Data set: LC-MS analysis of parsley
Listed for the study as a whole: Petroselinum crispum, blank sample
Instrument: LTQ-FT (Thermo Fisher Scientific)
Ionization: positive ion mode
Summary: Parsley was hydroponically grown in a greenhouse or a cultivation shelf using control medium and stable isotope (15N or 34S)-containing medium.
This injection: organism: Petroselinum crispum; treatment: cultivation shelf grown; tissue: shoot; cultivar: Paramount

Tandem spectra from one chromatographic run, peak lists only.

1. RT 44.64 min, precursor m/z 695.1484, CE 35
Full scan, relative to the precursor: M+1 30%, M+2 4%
m/e,relative abundance
271.1049,100
609.1537,26
519.1522,24
272.1271,8
677.2101,8
651.1833,4

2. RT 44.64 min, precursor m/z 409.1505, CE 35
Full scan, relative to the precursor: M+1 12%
m/e,relative abundance
391.4582,100
390.4145,88
371.4212,44
323.1521,38
392.8787,27
332.3422,25
267.9408,24
378.2403,23
358.3396,22
409.1458,20
211.2616,18
349.2862,18
364.0643,16
312.1528,15
322.2374,15
351.2813,15
382.1809,15
328.8928,13
353.0655,13
247.1088,13
181.0826,13
327.2177,13
191.0961,12
380.6638,12
200.8657,9

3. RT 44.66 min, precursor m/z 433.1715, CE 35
m/e,relative abundance
271.0970,100
225.1747,33
414.2827,30
415.1573,21
416.4188,8
319.2525,6
125.0447,6
345.2762,6
167.0338,5
386.1223,5
396.2607,4
207.1015,4
351.4163,4
391.3981,4

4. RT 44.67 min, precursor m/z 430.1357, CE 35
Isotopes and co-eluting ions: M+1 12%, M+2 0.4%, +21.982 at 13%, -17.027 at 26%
m/e,relative abundance
411.3959,100
412.4511,49
338.2609,36
254.1526,24
253.3023,23
413.1838,20
385.3748,18
248.7743,15
400.2258,13
387.2870,11
176.9436,9
359.2893,9
224.2655,9
343.1025,8
191.0780,8
370.7474,7
311.2543,7
268.1043,6
281.0920,6
289.2338,6
377.0726,6
333.2283,6
402.3210,6
226.0281,6
420.4149,6
388.9678,6
406.4579,5
394.3698,5

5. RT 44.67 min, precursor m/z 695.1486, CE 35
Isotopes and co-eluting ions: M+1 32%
m/e,relative abundance
271.1020,100
609.1591,25
519.1761,24
677.1799,8
272.1234,7
651.2008,5

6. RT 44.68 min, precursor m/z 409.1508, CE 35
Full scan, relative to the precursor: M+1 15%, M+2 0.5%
m/e,relative abundance
399.7316,100
391.2336,89
390.3580,71
364.9539,52
346.1936,47
348.3287,46
268.2294,43
342.9130,35
198.8609,30
349.2246,30
203.1442,30
327.1151,30
392.3795,28
247.1749,24
382.2200,22
255.1687,20
378.4181,18
376.8762,18
273.0344,18
214.2036,16
222.1955,11

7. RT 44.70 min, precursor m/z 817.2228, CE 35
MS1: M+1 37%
m/e,relative abundance
317.0946,100
479.1572,75
655.2413,33
339.1594,31
359.1265,23
798.5640,18
522.2297,14
521.2870,10
520.1812,10
302.0722,9
637.4100,9
654.2554,8
461.2408,8
287.1589,6
272.1302,6
625.4090,5
320.9053,5
806.1268,4
443.2311,4

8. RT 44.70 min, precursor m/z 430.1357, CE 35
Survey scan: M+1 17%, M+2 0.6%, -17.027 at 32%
m/e,relative abundance
411.3945,100
253.1815,60
412.2723,41
248.8418,18
386.0807,17
384.8287,15
171.1407,11
194.9664,10
395.1216,8
145.0698,8
267.2807,8
147.1041,7
226.1795,7
413.3465,7
402.3136,6
261.1884,6
288.2683,6
186.9686,6
283.3206,5
370.3175,5
250.8629,5
154.9634,5
241.1578,5
229.2207,5
184.0048,5
347.6766,5
211.1340,5
254.2630,4

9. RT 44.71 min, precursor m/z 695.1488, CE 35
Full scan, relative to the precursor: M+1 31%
m/e,relative abundance
271.1376,100
519.1687,24
609.1718,24
272.1385,9
677.2332,8
651.1927,4

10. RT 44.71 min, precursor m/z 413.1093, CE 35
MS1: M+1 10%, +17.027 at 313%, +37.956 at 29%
m/e,relative abundance
394.3870,100
395.3646,36
369.3117,27
370.1871,20
327.7006,14
337.1314,12
327.0718,11
146.0765,11
280.2948,11
283.9485,10
340.0042,10
368.0867,10
275.2866,9
328.4033,9
175.9812,9
342.9844,9
323.2501,9
397.4228,8
172.9391,8
249.2537,7
289.1184,6
269.2179,5

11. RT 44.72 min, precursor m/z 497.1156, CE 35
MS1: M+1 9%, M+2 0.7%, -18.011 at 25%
m/e,relative abundance
479.1797,100
461.1129,27
478.4018,15
453.3734,12
451.4293,10

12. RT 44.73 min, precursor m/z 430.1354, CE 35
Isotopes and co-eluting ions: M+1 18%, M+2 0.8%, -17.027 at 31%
m/e,relative abundance
412.3927,100
411.4680,89
253.2575,77
385.3598,38
402.2897,32
254.2503,31
238.2076,25
316.2036,25
221.2564,22
386.3947,22
369.9593,22
376.6549,17
350.7557,17
340.2773,14
275.1500,14
414.4014,12
387.2760,12
415.1149,12
413.3600,11
393.7518,11
338.1403,11
315.0827,11
341.3028,11
225.1508,10
224.1679,9
395.4513,9
327.1166,9
231.2898,8

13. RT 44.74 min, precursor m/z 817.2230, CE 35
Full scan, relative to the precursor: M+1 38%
m/e,relative abundance
479.1238,100
655.3243,88
317.1497,86
681.5751,39
359.2495,22
302.2377,21
547.4703,21
653.1848,19
493.2419,19
339.0063,19
505.1725,17
564.5750,16
641.4086,16
678.6979,15
522.3989,14
591.4954,13
271.2351,13
321.2505,12
667.3665,12
287.3025,11
635.2947,10
784.6990,9
567.9319,9
523.4271,8
625.5190,8
337.0708,8
368.3112,8
799.3625,8

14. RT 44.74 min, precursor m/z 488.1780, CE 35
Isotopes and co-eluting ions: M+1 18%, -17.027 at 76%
m/e,relative abundance
470.7604,100
306.9188,45
288.9760,17
162.9627,9
402.2133,4

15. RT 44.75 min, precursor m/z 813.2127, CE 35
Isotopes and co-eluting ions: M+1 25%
m/e,relative abundance
519.1984,100
651.2516,61
271.0827,37
433.1412,6

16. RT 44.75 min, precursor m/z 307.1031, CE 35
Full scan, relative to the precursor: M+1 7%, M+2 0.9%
m/e,relative abundance
289.0201,100
205.0308,97
126.9420,45
187.0426,31
271.0494,25
162.9136,14
144.9180,12
108.8961,7
292.2061,6
252.8516,4

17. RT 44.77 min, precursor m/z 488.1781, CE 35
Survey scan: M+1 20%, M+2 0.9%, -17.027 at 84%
m/e,relative abundance
470.7391,100
307.0160,49
288.9792,28
470.0187,17
162.9696,9

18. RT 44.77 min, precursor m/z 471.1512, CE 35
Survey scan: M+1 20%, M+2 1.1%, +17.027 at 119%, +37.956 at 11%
m/e,relative abundance
223.1724,100
453.1074,45
389.2029,25
427.2650,25
435.0023,20
288.9424,17
205.0680,14
307.0666,14
309.0729,13
385.0860,10
162.8838,7
326.9531,7
379.3796,7
462.0306,7
380.1241,5
440.1961,5

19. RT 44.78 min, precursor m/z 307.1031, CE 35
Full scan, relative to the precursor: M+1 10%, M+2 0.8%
m/e,relative abundance
205.0634,100
289.0383,98
126.9833,56
270.9793,36
187.0311,32
144.9460,14
162.9666,11
108.9342,6

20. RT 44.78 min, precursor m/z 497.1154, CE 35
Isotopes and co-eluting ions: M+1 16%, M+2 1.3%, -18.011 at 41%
m/e,relative abundance
479.1527,100
461.0180,33
478.4872,20
443.1314,5

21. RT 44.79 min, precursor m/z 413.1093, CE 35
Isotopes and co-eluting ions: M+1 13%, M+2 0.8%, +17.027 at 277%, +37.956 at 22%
m/e,relative abundance
395.3945,100
352.0495,49
230.1878,43
391.7950,41
366.3828,41
208.7933,37
345.0218,32
269.3066,30
370.3001,30
285.1615,26
398.2510,26
267.1823,21
380.3258,21
295.0682,19

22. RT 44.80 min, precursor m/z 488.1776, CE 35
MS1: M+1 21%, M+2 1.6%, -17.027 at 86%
m/e,relative abundance
470.7675,100
306.9896,55
288.9020,28
470.1121,23
162.9088,9

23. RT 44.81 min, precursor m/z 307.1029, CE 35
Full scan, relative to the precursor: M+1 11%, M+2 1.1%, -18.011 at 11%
m/e,relative abundance
204.9699,100
289.0115,83
126.9162,56
187.0475,31
271.0631,26
144.9177,14
163.0110,10
108.9921,7

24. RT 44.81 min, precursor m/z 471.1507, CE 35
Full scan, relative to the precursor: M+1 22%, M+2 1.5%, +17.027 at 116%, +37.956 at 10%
m/e,relative abundance
223.0974,100
453.0733,37
205.0907,20
288.9915,16
309.1088,16
435.1840,15
389.0618,15
162.9642,15
306.9049,15
427.3264,12
380.2458,9
379.0730,6
179.0541,5
452.2589,5
385.2090,4

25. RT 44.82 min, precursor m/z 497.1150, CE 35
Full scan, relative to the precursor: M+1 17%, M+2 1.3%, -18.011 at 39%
m/e,relative abundance
479.0097,100
461.0052,26
478.3568,16
442.9614,6

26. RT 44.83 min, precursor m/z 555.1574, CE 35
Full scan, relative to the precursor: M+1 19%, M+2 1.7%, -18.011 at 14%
m/e,relative abundance
537.0408,100
519.0277,72
536.3937,14
501.2681,9
410.9711,8
307.0320,8
475.2363,6
482.9930,5
374.9919,5
288.9604,5

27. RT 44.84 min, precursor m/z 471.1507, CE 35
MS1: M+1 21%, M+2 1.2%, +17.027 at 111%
m/e,relative abundance
223.1599,100
452.9770,59
307.0501,32
435.0421,32
205.1255,18
389.2084,17
288.9847,16
162.9822,14
309.0171,14
427.2600,12
179.0860,10
385.2558,7
380.1592,7
144.9323,4

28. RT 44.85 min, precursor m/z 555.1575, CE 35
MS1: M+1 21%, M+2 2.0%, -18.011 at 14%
m/e,relative abundance
537.1810,100
519.1090,94
536.5525,30
501.0798,16
410.9975,10
393.1174,9
307.1020,6
374.9167,6
457.1832,5
475.0869,5
289.0280,5
482.8286,4

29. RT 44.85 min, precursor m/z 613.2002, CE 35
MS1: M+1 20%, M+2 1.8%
m/e,relative abundance
595.2078,100
577.1268,72
559.1567,17
594.3991,15
307.0881,12
451.1245,9
576.4685,7
469.1934,5
271.0976,5

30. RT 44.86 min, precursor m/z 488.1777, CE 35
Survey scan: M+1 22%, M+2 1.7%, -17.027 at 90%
m/e,relative abundance
471.8402,100
470.7036,99
306.9566,41
288.9442,23
307.9462,22
289.9586,18
162.9872,6

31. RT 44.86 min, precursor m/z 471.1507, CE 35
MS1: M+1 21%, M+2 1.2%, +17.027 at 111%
m/e,relative abundance
223.1634,100
224.1904,72
454.3688,63
205.1741,21
428.3340,18
310.1532,15
162.9740,14
427.2205,12
206.0363,11
247.1572,10
179.0515,9
309.0383,8
455.4254,7
386.3246,6
264.9615,6
436.1808,6
289.9978,5
435.1446,5
380.6612,4
291.0547,4

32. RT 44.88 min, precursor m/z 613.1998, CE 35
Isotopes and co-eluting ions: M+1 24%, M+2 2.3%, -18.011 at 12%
m/e,relative abundance
595.2042,100
577.1562,79
594.5640,21
559.2526,15
480.2814,7
289.0150,7
540.8961,5
450.9883,5
434.2766,5
271.2430,4

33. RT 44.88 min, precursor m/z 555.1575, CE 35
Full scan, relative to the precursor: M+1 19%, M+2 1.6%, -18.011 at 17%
m/e,relative abundance
537.0551,100
519.1458,87
536.4402,21
501.1257,18
411.0463,9
392.9697,7
306.9075,6
475.0830,4

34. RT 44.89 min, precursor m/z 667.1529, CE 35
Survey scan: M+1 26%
m/e,relative abundance
287.1390,100
535.1454,63
581.1808,6
648.3752,5
449.1454,5

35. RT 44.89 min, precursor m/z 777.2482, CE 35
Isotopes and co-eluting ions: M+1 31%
m/e,relative abundance
506.3820,100
732.2401,95
558.2905,77
759.6148,49
271.1256,41
733.4316,40
507.3021,35
462.2938,32
758.5348,32
690.3271,29
270.2154,26
258.1620,21
487.2450,19
470.3176,19
484.3368,17
559.4265,12
764.7881,12
288.3099,12
511.2748,12
642.9431,12
594.2885,12
675.1817,12
615.1371,11
510.0435,11
745.2625,10
444.2922,10
560.3468,10
361.0068,10

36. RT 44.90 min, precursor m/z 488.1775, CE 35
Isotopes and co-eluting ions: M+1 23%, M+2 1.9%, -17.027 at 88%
m/e,relative abundance
470.9205,100
471.8462,92
306.9477,39
307.9850,29
288.9919,21
470.1532,17
289.9994,14
163.0109,10

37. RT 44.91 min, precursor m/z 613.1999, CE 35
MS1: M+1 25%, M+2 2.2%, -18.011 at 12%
m/e,relative abundance
595.1033,100
577.2127,63
307.0231,11
594.2151,10
559.3157,10
289.1206,9
576.5001,8
469.0803,8
451.0466,7
318.2715,5
434.3430,4

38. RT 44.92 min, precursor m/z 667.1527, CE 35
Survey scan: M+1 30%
m/e,relative abundance
287.1313,100
535.1825,62
648.2988,6
581.1794,5
449.1605,5

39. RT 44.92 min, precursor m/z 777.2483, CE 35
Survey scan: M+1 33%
m/e,relative abundance
732.4472,100
506.3438,75
759.4131,59
558.2496,55
758.3352,47
614.3188,40
288.3032,23
740.4975,19
470.3268,17
416.4625,16
507.3082,16
697.4528,15
459.0367,15
601.2726,14
307.1790,14
733.8567,13
488.3252,13
395.2856,13
675.3787,12
600.6464,12
745.4829,12
644.5134,12
559.5067,11
615.5474,11
686.7133,10
749.7543,9
501.2337,9
733.1388,9

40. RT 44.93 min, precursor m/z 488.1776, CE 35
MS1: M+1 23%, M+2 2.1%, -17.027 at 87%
m/e,relative abundance
471.7267,100
470.6982,87
306.9753,48
288.9502,27
307.9644,26
290.0644,18
162.9521,4

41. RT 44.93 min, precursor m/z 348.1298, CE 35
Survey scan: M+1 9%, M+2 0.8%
m/e,relative abundance
330.1744,100
286.1609,56
329.2774,46
125.9286,46
144.9938,34
204.0467,32
312.1124,27
247.1036,27
167.9813,26
186.0082,20
268.1722,16
270.0544,14
288.0714,11
246.2577,6
149.9368,6
127.0187,6
156.0316,6
227.9942,6
169.0063,5
205.0299,4
186.9284,4

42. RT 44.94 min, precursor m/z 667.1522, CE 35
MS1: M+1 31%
m/e,relative abundance
287.1151,100
535.2344,62
648.2954,7
449.2365,5
581.2121,5
622.3816,4

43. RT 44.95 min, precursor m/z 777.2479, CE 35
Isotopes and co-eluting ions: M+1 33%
m/e,relative abundance
759.4048,100
758.5132,88
558.2231,81
732.1525,78
733.3713,50
690.4399,41
506.3863,34
507.4855,32
270.2213,31
559.3644,26
288.7311,26
691.4943,24
470.3239,23
676.1850,22
745.5649,20
740.5331,16
768.0423,15
312.1940,14
241.1562,14
644.3632,14
704.6130,14
613.2341,13
359.3483,12
387.2458,12
728.5683,12
736.0272,12
462.1342,12
254.1791,11

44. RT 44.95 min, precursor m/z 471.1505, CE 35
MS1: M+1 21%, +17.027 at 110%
m/e,relative abundance
223.0710,100
224.1563,29
454.1067,26
205.0488,24
435.9489,12
453.2093,11
389.3890,9
206.1392,7
179.0853,6
162.9692,6
427.4050,6
247.1277,5
455.0404,5
310.1288,5
428.2579,5
309.2235,4
386.2289,4

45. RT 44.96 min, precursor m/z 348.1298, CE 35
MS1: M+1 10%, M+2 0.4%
m/e,relative abundance
330.2319,100
329.1958,45
286.1867,45
125.9452,43
144.9474,32
204.0822,31
167.9715,27
312.2290,23
247.0465,21
186.0304,17
268.0804,16
270.1375,14
288.1490,10
126.9204,6
228.0455,6
149.9598,6
155.9137,5
204.9885,5
301.1552,5

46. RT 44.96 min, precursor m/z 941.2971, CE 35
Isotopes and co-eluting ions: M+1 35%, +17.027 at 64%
m/e,relative abundance
528.9825,100
289.1272,69
911.5500,48
355.0573,44
882.3644,35

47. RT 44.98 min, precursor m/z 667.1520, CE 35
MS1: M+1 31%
m/e,relative abundance
287.1369,100
535.1486,68
581.1194,7
449.1581,5

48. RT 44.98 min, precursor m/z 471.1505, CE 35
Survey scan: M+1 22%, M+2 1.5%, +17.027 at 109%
m/e,relative abundance
223.0790,100
224.1772,27
454.1771,25
205.1331,22
453.2635,9
455.1442,8
179.0149,6
309.9422,6
206.1053,5
427.3410,5
389.0918,5
162.9417,4
436.1424,4
385.4294,4

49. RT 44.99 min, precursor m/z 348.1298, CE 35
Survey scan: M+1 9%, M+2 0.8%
m/e,relative abundance
330.2269,100
329.1506,52
286.1278,49
125.9379,43
144.8854,31
204.0541,31
312.1300,25
247.0782,23
167.9814,23
185.9712,18
268.1610,15
270.1000,14
228.0451,6
150.0238,6
127.0201,5
246.2494,5
301.2335,5
187.0313,5
169.0261,5
311.3546,5
250.1010,5
288.3038,4
156.0612,4

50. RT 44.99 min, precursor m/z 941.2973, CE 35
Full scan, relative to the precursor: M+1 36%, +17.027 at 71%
m/e,relative abundance
529.1852,100
307.0705,77
922.7084,67
897.8932,45
759.2966,44

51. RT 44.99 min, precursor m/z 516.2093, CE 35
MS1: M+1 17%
m/e,relative abundance
288.9231,100
306.9981,84
162.8379,52
271.0424,30
187.0111,4
253.0569,4
470.5209,4
